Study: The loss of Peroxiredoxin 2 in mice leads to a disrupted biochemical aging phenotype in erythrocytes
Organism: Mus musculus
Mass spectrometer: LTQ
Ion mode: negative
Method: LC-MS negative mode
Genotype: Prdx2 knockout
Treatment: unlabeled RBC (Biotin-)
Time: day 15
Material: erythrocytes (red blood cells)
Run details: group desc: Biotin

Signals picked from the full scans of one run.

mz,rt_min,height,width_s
870.4,5.82,8.9e3,7
847.5,5.82,8.3e3,14
234.2,5.82,7.6e3,7
696.8,5.82,7.5e3,4
398.2,5.82,7.5e3,6
356.3,5.82,6.6e3,5
128.2,5.82,6.4e3,9
530.4,5.82,6.1e3,4
218.2,5.82,5.5e3,4
768.5,5.82,5.2e3,5
752.4,5.82,4.7e3,5
640.0,5.82,4.5e3,6
571.9,5.82,4.2e3,2
372.4,5.82,1.0e4,4
872.3,5.82,9.3e3,4
689.7,5.82,7.9e3,18
291.3,5.82,7.7e3,3
374.3,5.82,7.2e3,5
691.8,5.82,6.9e3,3
803.8,5.82,6.5e3,4
338.7,5.82,6.0e3,4
804.4,5.82,5.6e3,3
414.5,5.82,5.5e3,4
681.6,5.82,5.4e3,7
745.7,5.82,3.6e3,9
702.9,5.82,3.6e3,5
630.6,5.82,3.6e3,5
494.8,5.82,3.5e3,4
377.0,5.82,3.1e3,4
819.5,5.83,9.3e3,4
846.8,5.83,9.2e3,4
451.4,5.83,7.2e3,2
732.6,5.83,6.7e3,8
890.2,5.83,6.5e3,15
694.7,5.83,6.1e3,7
678.7,5.83,5.9e3,4
203.1,5.83,5.9e3,5
368.4,5.83,5.2e3,3
737.3,5.83,4.5e3,4
587.7,5.83,4.2e3,4
